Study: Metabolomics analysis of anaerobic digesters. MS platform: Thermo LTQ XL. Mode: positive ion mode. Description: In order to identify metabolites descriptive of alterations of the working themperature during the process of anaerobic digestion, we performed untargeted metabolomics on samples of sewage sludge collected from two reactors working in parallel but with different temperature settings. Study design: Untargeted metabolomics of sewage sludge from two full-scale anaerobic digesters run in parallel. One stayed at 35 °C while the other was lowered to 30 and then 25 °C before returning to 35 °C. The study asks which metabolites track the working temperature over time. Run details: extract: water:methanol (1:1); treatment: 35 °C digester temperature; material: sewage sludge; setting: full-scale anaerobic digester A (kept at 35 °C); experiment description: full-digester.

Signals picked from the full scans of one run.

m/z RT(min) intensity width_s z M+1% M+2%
218.033 9.57 2.8e4 49 - - -
214.083 9.57 1.5e4 24 - - -
673.417 9.57 1.3e4 31 2 92 -
99.091 9.57 1.2e4 42 - - -
164.079 9.57 1.0e4 32 - - -
346.051 9.57 8.6e3 25 - - -
430.302 9.58 1.6e4 9 - - -
164.098 9.58 8.2e3 10 - - -
165.109 9.60 1.8e5 13 1 6 -
467.188 9.60 1.3e4 14 - - -
203.139 9.61 4.8e4 15 - - -
199.039 9.61 2.8e4 69 - - -
101.071 9.61 2.2e4 23 - - -
105.042 9.61 1.5e4 12 - - -
695.430 9.61 1.5e4 27 - - -
184.045 9.61 1.4e4 14 - - -
286.138 9.61 1.3e4 6 - - -
705.895 9.61 1.0e4 6 - - -
183.047 9.63 1.9e4 35 - - -
709.947 9.63 1.8e4 11 - - -
324.076 9.63 1.3e4 28 - - -
124.095 9.63 1.1e4 12 - - -
753.471 9.63 8.4e3 13 - - -
88.075 9.64 2.5e5 26 1 3 -
164.113 9.64 8.0e4 17 - - -
286.107 9.64 7.1e4 28 - - -
131.162 9.64 3.4e4 44 - - -
255.939 9.64 1.4e4 27 - - -
164.107 9.66 7.5e4 9 - - -
286.098 9.66 2.5e4 8 - - -
130.161 9.66 1.1e4 5 - - -
145.108 9.67 4.7e4 8 - - -
305.087 9.67 2.0e4 22 - - -
164.100 9.67 1.6e4 21 - - -
343.003 9.67 1.6e4 16 - - -
146.094 9.67 1.4e4 12 - - -
307.043 9.67 1.3e4 18 - - -
268.097 9.69 6.1e4 30 1 28 -
322.073 9.69 5.1e4 17 - - -
204.141 9.69 3.1e4 56 - - -
709.445 9.69 2.7e4 12 - - -
59.061 9.69 1.5e4 6 - - -
763.937 9.69 1.2e4 12 2 72 -
255.600 9.69 1.1e4 28 - - -
254.938 9.69 1.0e4 12 - - -
525.867 9.69 8.8e3 8 - - -
212.086 9.70 3.5e4 43 - - -
354.040 9.70 2.0e4 6 - - -
523.000 9.70 1.9e4 23 - - -
508.659 9.70 1.8e4 10 - - -
316.960 9.70 1.1e4 24 - - -
241.528 9.70 1.0e4 15 - - -
742.424 9.70 9.7e3 12 - - -
64.015 9.72 3.7e5 9 - - -
332.058 9.72 3.5e5 12 1 6 8
326.067 9.72 6.4e4 16 - - -
593.201 9.72 3.9e4 18 - - -
316.063 9.72 3.6e4 13 - - -
288.117 9.72 3.3e4 12 - - -
493.649 9.72 2.9e4 4 - - -
310.091 9.72 2.4e4 42 - - -
286.090 9.72 1.6e4 17 - - -
305.047 9.73 1.2e5 14 - - -
370.014 9.73 2.7e4 14 - - -
553.206 9.73 1.9e4 10 1 41 -
717.442 9.73 1.2e4 6 - - -
402.047 9.73 9.2e3 8 - - -
741.923 9.75 1.6e4 7 - - -
349.084 9.76 3.4e4 12 - - -
731.458 9.76 1.8e4 20 2 80 -
72.080 9.76 1.1e4 14 - - -
327.029 9.76 1.0e4 10 - - -
305.087 9.78 1.7e4 6 - - -
523.335 9.78 1.4e4 9 - - -
183.047 9.79 1.9e4 8 - - -
508.324 9.79 1.8e4 22 - - -
124.086 9.79 1.6e4 45 - - -
610.177 9.79 1.4e4 14 - - -
205.118 9.79 1.0e4 12 - - -
114.091 9.79 1.0e4 4 - - -
224.070 9.81 4.7e4 12 - - -
189.123 9.81 3.0e4 11 - - -
81.988 9.81 2.3e4 27 - - -
211.505 9.81 1.2e4 8 - - -
140.001 9.82 9.3e4 5 - - -
164.116 9.82 3.2e4 22 - - -
286.100 9.82 3.0e4 43 - - -
164.102 9.82 2.6e4 6 - - -
753.473 9.82 1.2e4 10 - - -
537.677 9.82 8.8e3 9 - - -
178.125 9.83 6.8e4 20 - - -
247.057 9.83 2.5e4 11 - - -
260.160 9.83 1.9e4 16 - - -
222.152 9.83 1.6e4 28 - - -
176.139 9.85 2.7e5 4 - - -
609.175 9.85 6.0e4 13 - - -
197.059 9.85 3.1e4 15 - - -
286.136 9.85 1.2e4 9 - - -
449.216 9.86 2.9e5 4 1 7 6
263.178 9.86 9.7e4 4 - - -
281.189 9.86 7.1e4 4 - - -
146.099 9.86 1.8e4 17 - - -
341.023 9.88 3.1e5 29 - - -
146.093 9.88 2.3e4 10 - - -
101.071 9.88 1.8e4 11 - - -
286.092 9.89 2.5e4 9 - - -
553.208 9.89 2.3e4 16 - - -
279.159 9.89 1.8e4 49 - - -
571.219 9.89 1.8e4 31 - - -
144.101 9.89 1.6e4 11 - - -
382.041 9.89 1.5e4 9 - - -
99.091 9.89 1.5e4 52 - - -
138.055 9.89 1.3e4 14 - - -
151.096 9.89 1.2e4 18 - - -
331.171 9.89 1.1e4 7 - - -
286.108 9.91 8.9e4 16 - - -
288.120 9.91 2.5e4 9 - - -
164.119 9.91 2.3e4 12 - - -
164.120 9.91 2.0e4 10 - - -
267.172 9.91 1.7e4 4 - - -
193.143 9.91 9.8e3 9 - - -
164.107 9.92 9.7e4 8 - - -
286.120 9.92 6.7e4 42 - - -
59.061 9.92 1.5e4 11 - - -
414.320 9.92 1.2e4 5 - - -
222.112 9.92 1.1e4 9 - - -
286.106 9.94 7.8e4 33 - - -
320.086 9.94 5.9e4 14 - - -
268.083 9.95 1.4e4 10 - - -
303.086 9.97 5.6e4 7 - - -
305.056 9.97 1.9e4 6 - - -
572.158 9.97 1.7e4 6 - - -
194.722 9.97 1.0e4 35 - - -
362.105 9.98 1.3e4 15 - - -
321.090 10.00 5.0e4 9 - - -
622.655 10.00 1.8e4 7 - - -
401.035 10.00 1.6e4 26 - - -
304.063 10.01 7.3e4 14 - - -
613.641 10.01 2.5e4 13 - - -
270.099 10.01 1.3e4 4 - - -
84.649 10.01 8.3e3 11 - - -
303.083 10.03 1.1e5 11 - - -
303.053 10.03 1.1e5 11 - - -
320.111 10.03 3.5e4 11 - - -
320.079 10.03 3.5e4 10 - - -
303.090 10.03 3.2e4 12 - - -
303.106 10.03 2.0e4 14 - - -
630.668 10.03 1.7e4 10 - - -
303.047 10.04 4.8e4 17 - - -
303.101 10.04 3.3e4 10 - - -
303.038 10.04 2.9e4 11 - - -
320.113 10.04 2.2e4 11 - - -
370.295 10.04 1.9e4 16 - - -
625.154 10.04 1.5e4 12 - - -
301.847 10.04 1.1e4 6 - - -
320.102 10.06 8.3e4 13 - - -
320.103 10.06 6.2e4 9 - - -
303.144 10.06 2.8e4 14 - - -
303.109 10.06 2.1e4 18 - - -
303.022 10.06 1.7e4 12 - - -
303.017 10.06 1.7e4 8 - - -
303.122 10.06 1.6e4 5 - - -
348.125 10.07 1.6e4 15 - - -
451.066 10.07 1.4e4 5 - - -
303.074 10.08 2.0e5 17 - - -
303.060 10.08 1.9e5 15 - - -
320.088 10.08 8.9e4 11 - - -
305.058 10.08 2.9e4 7 - - -
307.059 10.08 2.6e4 14 - - -
643.084 10.08 1.8e4 23 - - -
269.103 10.08 1.5e4 21 - - -
286.092 10.10 1.8e4 17 - - -
303.087 10.11 3.3e4 8 - - -
305.076 10.11 2.4e4 5 - - -
306.075 10.11 1.9e4 14 - - -
269.100 10.11 1.7e4 22 - - -
361.120 10.11 1.6e4 13 - - -
391.284 10.11 1.3e4 5 - - -
414.321 10.11 1.1e4 12 - - -
288.117 10.13 5.5e4 18 - - -
303.085 10.13 5.0e4 13 - - -
302.992 10.13 3.0e4 19 - - -
286.044 10.13 1.8e4 10 - - -
553.207 10.13 1.7e4 6 - - -
285.973 10.13 1.6e4 65 - - -
627.111 10.13 1.4e4 7 - - -
165.109 10.14 2.8e5 7 - - -
268.103 10.14 1.9e5 28 1 9 -
571.167 10.14 2.2e4 29 - - -
286.122 10.16 6.3e4 24 - - -
286.126 10.16 3.9e4 20 - - -
229.154 10.16 2.0e4 19 - - -
572.159 10.16 1.4e4 21 - - -
286.084 10.16 1.4e4 8 - - -
144.101 10.16 1.3e4 9 - - -
164.102 10.17 2.3e4 17 - - -
538.010 10.17 1.2e4 14 - - -
570.163 10.19 7.5e4 36 - - -
114.091 10.19 1.7e4 32 - - -
331.171 10.19 1.4e4 14 - - -
151.096 10.19 1.2e4 16 - - -
415.265 10.19 1.2e4 9 - - -
289.112 10.20 3.3e4 21 - - -
382.041 10.20 1.8e4 11 - - -
552.686 10.20 1.6e4 15 - - -
89.071 10.20 1.1e4 7 - - -
270.100 10.20 1.0e4 8 - - -
555.201 10.20 9.2e3 4 - - -
79.989 10.22 2.1e5 5 - - -
268.097 10.22 5.1e4 14 - - -
343.019 10.22 2.7e4 33 - - -
146.093 10.22 2.2e4 14 - - -
286.094 10.22 1.7e4 16 - - -
543.008 10.22 9.3e3 10 - - -
164.114 10.23 5.5e4 11 - - -
277.052 10.23 3.7e4 13 - - -
571.219 10.23 3.2e4 15 - - -
164.080 10.23 2.6e4 18 - - -
164.140 10.23 2.6e4 8 - - -
246.206 10.23 2.4e4 28 - - -
342.027 10.23 2.2e4 33 - - -
164.120 10.23 1.9e4 5 - - -
286.254 10.23 1.7e4 67 - - -
224.070 10.23 1.6e4 17 - - -
164.124 10.23 1.4e4 16 - - -
222.112 10.23 1.2e4 7 - - -
226.122 10.23 1.1e4 13 - - -
60.044 10.25 2.8e5 4 - - -
286.098 10.25 3.2e4 23 - - -
320.088 10.25 2.3e4 4 - - -
165.115 10.25 1.6e4 22 - - -
449.216 10.26 3.3e5 12 1 12 9
192.141 10.26 9.0e4 22 - - -
263.178 10.26 6.0e4 9 - - -
281.189 10.26 3.6e4 8 - - -
101.071 10.26 1.9e4 16 - - -
254.157 10.26 1.2e4 10 - - -
64.015 10.28 2.5e5 7 - - -
286.120 10.28 9.8e4 20 1 27 -
553.209 10.28 3.9e4 15 - - -
150.094 10.28 2.1e4 24 - - -
324.063 10.28 2.1e4 4 - - -
528.330 10.28 1.3e4 7 - - -
391.283 10.28 9.6e3 5 - - -
325.072 10.29 9.0e4 10 - - -
401.177 10.29 6.1e4 8 - - -
170.128 10.29 2.1e4 17 - - -
158.012 10.29 1.8e4 19 - - -
222.152 10.29 1.6e4 17 - - -
543.342 10.29 1.6e4 6 - - -
459.633 10.29 1.1e4 9 - - -
558.017 10.29 8.5e3 11 - - -
308.101 10.29 8.4e3 7 - - -
116.070 10.30 1.0e5 7 - - -
326.067 10.30 7.2e4 13 - - -
330.151 10.30 5.1e4 11 - - -
610.176 10.30 4.0e4 9 - - -
242.284 10.30 3.7e4 16 - - -
305.087 10.30 2.4e4 13 - - -
450.214 10.30 2.0e4 12 - - -
201.026 10.30 1.9e4 19 - - -
207.159 10.30 1.8e4 39 - - -
270.093 10.30 1.7e4 23 - - -
286.183 10.30 1.6e4 14 - - -
378.979 10.30 1.4e4 11 - - -
183.047 10.30 1.2e4 10 - - -
164.106 10.32 1.1e5 6 - - -
164.120 10.32 2.5e4 10 - - -
237.944 10.32 2.3e4 12 - - -
268.082 10.32 1.3e4 14 - - -
325.073 10.33 8.3e4 11 - - -
286.096 10.33 1.7e4 6 - - -
218.033 10.35 2.3e4 14 - - -
289.113 10.35 2.1e4 10 - - -
552.351 10.35 1.8e4 19 - - -
184.045 10.35 1.1e4 7 - - -
168.122 10.35 9.5e3 5 - - -
246.144 10.35 9.4e3 11 - - -
287.109 10.35 8.5e3 5 - - -
181.028 10.36 5.5e4 16 - - -
256.939 10.36 4.2e4 17 - - -
363.006 10.36 2.4e4 13 - - -
458.636 10.36 2.2e4 6 - - -
611.171 10.36 2.1e4 10 - - -
384.081 10.36 1.8e4 10 - - -
297.966 10.36 1.7e4 10 - - -
527.193 10.36 1.4e4 11 - - -
447.640 10.36 1.3e4 8 - - -
214.083 10.36 1.2e4 17 - - -
609.175 10.38 2.1e5 8 - - -
176.139 10.38 8.2e4 13 - - -
178.125 10.38 5.4e4 17 - - -
204.141 10.38 3.3e4 11 - - -
158.996 10.38 3.3e4 16 - - -
136.940 10.38 3.1e4 14 - - -
601.188 10.38 2.1e4 6 1 60 -
286.131 10.38 2.0e4 25 - - -
166.112 10.38 1.9e4 23 - - -
269.097 10.38 1.6e4 8 - - -
196.917 10.38 1.4e4 17 - - -
146.099 10.38 1.3e4 22 - - -
466.622 10.38 1.2e4 5 - - -
286.149 10.38 1.1e4 6 - - -
77.004 10.38 1.0e4 10 - - -
270.099 10.38 8.6e3 5 - - -
74.096 10.39 3.7e5 19 - - -
123.091 10.39 1.0e5 19 - - -
140.001 10.39 6.5e4 16 - - -
242.087 10.39 4.1e4 23 - - -
164.121 10.39 2.6e4 8 - - -
164.118 10.39 2.4e4 16 - - -
266.157 10.39 2.2e4 16 - - -
286.136 10.39 1.8e4 6 - - -
167.110 10.39 1.3e4 4 - - -
290.106 10.39 1.2e4 12 - - -
60.044 10.41 3.3e5 16 - - -
364.091 10.41 4.3e4 33 - - -
212.087 10.41 4.0e4 21 - - -
286.103 10.41 2.7e4 6 - - -
196.952 10.41 1.5e4 12 - - -
286.089 10.41 1.1e4 8 - - -
104.992 10.42 2.1e5 5 - - -
297.159 10.42 1.3e5 4 - - -
219.017 10.42 5.2e4 16 - - -
81.988 10.42 2.2e4 23 - - -
90.055 10.42 1.8e4 4 - - -
199.039 10.42 1.7e4 23 - - -
506.199 10.42 1.6e4 5 - - -
124.087 10.42 1.5e4 26 - - -
524.212 10.44 3.0e4 6 - - -
546.194 10.45 1.4e5 4 - - -
261.082 10.45 6.6e4 3 - - -
450.649 10.45 4.2e4 7 2 59 -
541.165 10.45 3.8e4 4 - - -
146.094 10.45 2.7e4 25 - - -
239.093 10.45 2.3e4 9 - - -
325.050 10.47 3.5e5 10 1 8 7
499.186 10.47 8.8e4 10 - - -
268.097 10.47 6.9e4 5 - - -
240.104 10.47 5.2e4 9 - - -
563.147 10.47 2.7e4 5 - - -
593.201 10.48 3.2e5 6 1 20 -
568.175 10.48 1.5e5 4 1 17 -
263.084 10.48 1.5e5 9 - - -
140.068 10.48 9.7e4 5 - - -
299.044 10.48 8.4e4 8 - - -
477.205 10.48 6.8e4 8 1 22 -
261.093 10.48 4.8e4 4 - - -
521.167 10.48 4.8e4 10 - - -
261.097 10.48 1.9e4 6 - - -
261.210 10.48 1.5e4 4 - - -
419.276 10.48 1.5e4 4 - - -
331.078 10.50 3.9e4 5 - - -
222.005 10.50 2.5e4 7 - - -
366.055 10.50 1.9e4 6 - - -
158.984 10.50 1.1e4 10 - - -
347.032 10.51 1.1e5 11 - - -
134.018 10.51 3.1e4 4 - - -
501.120 10.52 2.0e4 7 - - -
500.189 10.52 1.6e4 8 - - -
80.948 10.54 1.2e5 4 - - -
287.117 10.54 8.9e4 4 - - -
369.014 10.54 6.6e4 10 - - -
543.150 10.54 4.9e4 11 - - -
625.154 10.54 3.8e4 8 - - -
341.028 10.54 2.9e4 6 - - -
240.999 10.54 2.8e4 11 - - -
460.118 10.54 2.4e4 15 - - -
381.047 10.54 2.0e4 8 - - -
590.157 10.55 2.5e4 16 - - -
128.953 10.55 2.0e4 5 - - -
447.076 10.57 3.0e5 11 1 13 -
529.078 10.57 1.2e5 12 1 17 -
80.948 10.57 9.0e4 4 - - -
451.017 10.57 2.9e4 13 - - -
426.988 10.57 2.5e4 7 - - -
611.082 10.58 9.4e4 9 - - -
331.080 10.58 8.3e4 10 - - -
693.086 10.58 4.3e4 6 - - -
165.016 10.58 2.3e4 9 - - -
391.103 10.58 2.3e4 11 - - -
186.989 10.60 1.2e5 16 - - -
517.011 10.60 3.0e4 26 - - -
262.084 10.60 2.9e4 10 - - -
268.991 10.61 1.1e5 10 - - -
93.808 10.61 1.6e4 8 - - -
186.980 10.63 3.5e4 20 - - -
105.007 10.64 6.1e4 9 - - -
186.958 10.64 2.5e4 10 - - -
269.004 10.65 1.2e5 19 - - -
351.011 10.65 3.5e4 17 - - -
90.976 10.65 2.9e4 41 - - -
448.981 10.65 2.6e4 11 - - -
187.000 10.67 1.6e5 10 - - -
187.005 10.67 4.9e4 4 - - -
186.984 10.67 4.8e4 13 - - -
186.983 10.67 4.4e4 22 - - -
186.972 10.67 3.2e4 9 - - -
187.032 10.67 2.6e4 30 - - -
64.008 10.67 2.1e4 15 - - -
